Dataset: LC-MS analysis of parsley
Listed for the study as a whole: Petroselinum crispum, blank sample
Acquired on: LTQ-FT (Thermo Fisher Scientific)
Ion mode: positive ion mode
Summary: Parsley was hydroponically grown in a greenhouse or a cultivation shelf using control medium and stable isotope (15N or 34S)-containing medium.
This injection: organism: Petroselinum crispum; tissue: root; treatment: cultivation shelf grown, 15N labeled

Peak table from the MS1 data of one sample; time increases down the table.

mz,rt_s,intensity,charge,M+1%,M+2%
441.1883,5281,7.9e4,1,29,-
875.3616,5281,3.7e4,1,51,14
860.3917,5281,3.4e4,1,34,-
691.0815,5283,3.5e4,-,-,-
614.2859,5284,3.8e4,-,-,-
401.1891,5284,3.0e4,-,-,-
691.0670,5286,3.3e4,-,-,-
552.8591,5286,3.2e4,-,-,-
284.2008,5289,2.8e4,-,-,-
614.2748,5293,3.3e4,-,-,-
987.4393,5293,3.1e4,1,50,15
552.8521,5293,2.9e4,-,-,-
691.0456,5307,2.6e4,-,-,-
473.2534,5321,4.5e4,1,27,-
552.8529,5325,2.6e4,-,-,-
284.2008,5325,2.5e4,-,-,-
621.4046,5331,2.6e4,1,45,-
614.2656,5335,2.9e4,-,-,-
552.8425,5335,2.5e4,-,-,-
327.2713,5339,5.0e4,-,-,-
614.2942,5343,3.0e4,-,-,-
552.8611,5343,2.5e4,-,-,-
507.3213,5349,3.8e4,1,32,-
691.0438,5349,2.6e4,-,-,-
345.2191,5358,3.9e4,1,19,-
614.2734,5358,3.2e4,-,-,-
552.8470,5358,2.7e4,-,-,-
552.8645,5363,3.2e4,-,-,-
825.3700,5365,5.1e4,1,46,15
614.2917,5365,3.7e4,-,-,-
691.0782,5365,3.1e4,-,-,-
614.2814,5368,3.5e4,-,-,-
552.8564,5368,2.9e4,-,-,-
691.0509,5372,3.2e4,-,-,-
552.8463,5372,2.9e4,-,-,-
809.6221,5376,7.8e4,1,53,13
691.0636,5379,2.8e4,-,-,-
496.3398,5381,6.4e4,-,-,-
614.3076,5386,3.7e4,-,-,-
691.0920,5390,3.1e4,-,-,-
